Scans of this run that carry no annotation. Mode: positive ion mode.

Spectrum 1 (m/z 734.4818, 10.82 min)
# m/e Relative
73.0093 20
74.0970 999
75.1004 20
147.1853 152
171.1452 19
183.1623 447
184.1655 36
185.1592 455
186.1613 21
217.1825 120
217.2088 43
265.0218 19
294.2221 44
303.3321 50

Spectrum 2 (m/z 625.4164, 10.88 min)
# m/e Relative
74.0970 999
75.1003 28
128.8299 24
147.1852 101
164.0068 22
183.1622 266
185.1591 370
431.8313 27
468.9427 24

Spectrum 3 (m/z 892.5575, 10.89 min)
# m/e Relative
74.0971 873
147.1860 117
183.1623 999
185.1596 200
292.2273 76
303.3194 55
401.2932 180
403.2909 116

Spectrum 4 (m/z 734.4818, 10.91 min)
# m/e Relative
57.0709 23
67.9232 13
74.0970 999
147.1857 120
183.1622 514
184.1656 27
185.1593 501
186.1628 16
218.8807 80
291.2974 15
294.2250 53
300.7425 15
405.2898 18

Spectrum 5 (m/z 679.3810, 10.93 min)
# m/e Relative
57.0706 43
66.9829 22
74.0970 999
96.0786 74
122.0607 26
132.0552 924
134.0521 149
147.1851 43
167.8766 29
183.1622 230
185.1608 57
205.1447 148
241.1207 140
243.1198 37
278.1930 27
350.1857 34
352.1836 93
463.4233 25
620.3919 28
639.5432 34

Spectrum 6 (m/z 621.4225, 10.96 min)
# m/e Relative
57.0705 14
74.0970 999
147.1855 97
183.1623 513
185.1592 129
217.9115 29

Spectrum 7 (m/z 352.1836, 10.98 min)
# m/e Relative
57.9015 33
58.0657 49
62.0065 38
74.0970 999
80.9481 52
96.0785 141
132.0553 401
134.0520 195
153.0539 36
303.3387 56
306.2767 85

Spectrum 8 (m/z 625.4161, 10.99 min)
# m/e Relative
50.9173 19
57.0705 26
66.9455 16
74.0970 999
75.1003 33
147.1859 93
173.0986 18
183.1622 257
185.1593 343
239.1036 21
303.3074 34
303.3470 39

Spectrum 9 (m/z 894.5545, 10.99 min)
# m/e Relative
74.0970 960
132.1269 46
147.1852 175
183.1624 999
185.1595 322
218.0401 282
294.2265 71
303.3227 77
401.2931 168
403.2913 213
405.2827 56
445.9635 46

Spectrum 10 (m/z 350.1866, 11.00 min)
# m/e Relative
74.0970 999
80.9485 44
96.0790 154
132.0550 624
147.0965 36
159.1911 37
188.8227 36
218.1232 152
218.1497 73

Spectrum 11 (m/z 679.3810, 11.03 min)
# m/e Relative
57.0707 31
74.0970 999
84.0636 29
96.0789 55
132.0551 713
134.0521 150
147.1865 37
183.1621 175
185.1591 75
196.1124 30
196.1324 35
205.1443 155
241.1208 96
243.1195 73
303.3217 48
350.1872 71
352.1821 27
622.5173 28

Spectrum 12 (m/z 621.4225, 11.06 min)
# m/e Relative
57.0706 21
74.0970 999
147.1856 75
183.1623 379
185.1594 103
217.9165 39

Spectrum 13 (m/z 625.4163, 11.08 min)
# m/e Relative
53.0518 18
74.0970 999
75.1005 50
147.1857 72
183.1624 237
185.1591 323
196.0784 22
218.0325 124
237.8506 21
303.3159 22
334.1098 23

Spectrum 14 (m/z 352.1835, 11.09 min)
# m/e Relative
52.0763 34
74.0970 999
80.9480 67
96.0790 179
132.0552 438
134.0524 192
177.9158 36
217.2473 189
217.2733 138
303.3244 80

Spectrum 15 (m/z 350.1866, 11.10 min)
# m/e Relative
52.0652 31
57.0704 42
70.8788 33
74.0970 999
80.9483 125
89.0598 37
96.0786 198
129.1683 35
132.0551 703
161.8609 33
176.2160 33
248.9332 38
255.0975 40
303.3211 69

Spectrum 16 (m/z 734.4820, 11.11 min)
# m/e Relative
57.0702 38
74.0970 999
75.1001 29
96.9627 17
125.8757 17
147.1857 115
183.1623 496
184.1644 24
185.1592 499
294.2235 39
303.3285 45
345.1804 20
405.2861 31

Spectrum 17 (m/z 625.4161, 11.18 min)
# m/e Relative
52.9519 27
74.0970 999
95.1265 28
105.0786 25
111.9059 32
147.1852 98
171.1487 39
183.1622 276
185.1596 351
186.1612 25
218.0282 149
359.1695 26

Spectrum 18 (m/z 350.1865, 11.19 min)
# m/e Relative
51.9356 30
74.0971 999
80.9482 123
96.0788 156
132.0553 604
148.8969 36
217.2538 290
303.3264 81

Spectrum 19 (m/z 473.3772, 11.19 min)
# m/e Relative
57.0705 99
69.0075 53
74.0970 999
291.1428 62

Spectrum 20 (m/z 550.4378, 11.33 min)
# m/e Relative
74.0970 999
80.9480 73
147.8327 59
303.3374 100

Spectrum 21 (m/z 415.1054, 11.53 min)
# m/e Relative
74.0970 124
80.9483 238
91.0578 114
218.2491 355
300.8091 55
303.3279 98
344.9760 103
357.1472 999
398.1737 75

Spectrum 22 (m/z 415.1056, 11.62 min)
# m/e Relative
80.9485 239
82.9454 77
84.0640 36
250.1823 34
303.3452 45
329.0009 35
357.1473 999
398.1765 48

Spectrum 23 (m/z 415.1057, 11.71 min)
# m/e Relative
61.9920 33
80.9434 48
80.9483 318
82.9455 57
218.9456 185
261.2087 36
357.0963 51
357.1469 999
357.1888 27
398.1727 54
408.7411 42

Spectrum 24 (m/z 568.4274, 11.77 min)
# m/e Relative
57.0708 63
74.0970 999
132.0543 44
217.8249 185
217.8518 143
269.1162 47
303.3406 70

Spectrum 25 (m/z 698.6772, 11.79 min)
# m/e Relative
74.0969 129
151.8176 49
218.0733 318
303.3356 71
307.3102 332
308.2944 999
325.3200 235
498.4317 65
589.5670 277
633.8393 55

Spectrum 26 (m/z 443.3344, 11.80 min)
# m/e Relative
74.0969 102
80.9484 104
385.1756 60
439.3424 42
443.3348 999

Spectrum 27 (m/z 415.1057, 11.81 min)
# m/e Relative
80.9482 249
82.9453 84
126.8780 38
158.9674 37
218.2385 225
218.8821 37
303.3111 52
303.3472 53
357.1469 999
363.1999 40

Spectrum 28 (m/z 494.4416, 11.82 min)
# m/e Relative
51.6105 54
74.0970 999
224.6042 131
358.1497 154

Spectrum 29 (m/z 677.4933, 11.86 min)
# m/e Relative
57.0707 49
66.8832 52
74.0969 999
95.9783 54
209.1161 49
217.0785 297
217.1053 196
303.3394 92
357.1448 120
435.9014 54
592.7547 57

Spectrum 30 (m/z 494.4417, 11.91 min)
# m/e Relative
57.0706 77
74.0971 999
80.9481 55
133.1243 54
195.8638 64
224.0416 163
358.1512 121
442.7944 57
447.8407 73

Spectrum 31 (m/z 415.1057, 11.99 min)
# m/e Relative
80.9484 319
82.9454 80
204.8179 38
218.2469 229
303.3186 48
357.1470 999
398.1736 39

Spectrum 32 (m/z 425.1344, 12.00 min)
# m/e Relative
74.0971 28
89.0598 31
217.2331 278
303.3321 79
357.0959 50
357.1470 999

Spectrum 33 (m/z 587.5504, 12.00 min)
# m/e Relative
57.0705 68
74.0972 349
80.9479 78
129.9877 94
147.8433 58
233.1900 999
273.0218 63
454.1237 63
587.5453 314

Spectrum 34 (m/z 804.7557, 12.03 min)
# m/e Relative
74.0971 131
95.9792 29
109.1015 43
154.1226 479
186.1489 999
238.1410 27
357.1476 31
418.3708 32
426.8853 28
450.3903 44

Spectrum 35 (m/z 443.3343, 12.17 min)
# m/e Relative
74.0969 54
80.9486 67
171.0387 46
218.9414 187
223.7930 37
368.7759 30
385.1794 119
443.3350 999

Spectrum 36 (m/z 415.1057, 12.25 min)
# m/e Relative
68.9652 18
74.0974 26
80.9484 243
82.9454 28
91.9930 21
111.0565 22
176.9852 20
303.3254 38
357.0956 40
357.1467 999
398.1758 59

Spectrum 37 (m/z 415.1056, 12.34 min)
# m/e Relative
80.9485 243
82.9453 65
90.9767 28
158.8941 25
303.3207 30
357.0956 45
357.1467 999
398.1757 30

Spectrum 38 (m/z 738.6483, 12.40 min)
# m/e Relative
74.0969 125
80.9482 45
89.9002 42
214.0721 45
457.3756 536
645.3939 45
662.2560 49
738.6469 999

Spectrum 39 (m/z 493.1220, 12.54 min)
# m/e Relative
64.0519 22
90.9770 36
210.0092 23
217.1060 216
303.3237 47
357.1472 999
398.1702 64
413.3238 134

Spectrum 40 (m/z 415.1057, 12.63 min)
# m/e Relative
80.9484 271
82.9451 60
87.0478 23
90.9773 21
206.8588 18
212.8412 23
218.9206 21
260.7516 19
277.1946 18
303.3189 33
315.0992 22
357.1470 999
398.1761 30

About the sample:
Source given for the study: environmental samples
Acquired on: Q Exactive
Study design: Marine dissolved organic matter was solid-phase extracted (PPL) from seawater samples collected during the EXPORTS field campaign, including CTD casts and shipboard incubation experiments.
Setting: shipboard incubation experiment
Method: LC-MS/MS positive mode, Q Exactive
Material: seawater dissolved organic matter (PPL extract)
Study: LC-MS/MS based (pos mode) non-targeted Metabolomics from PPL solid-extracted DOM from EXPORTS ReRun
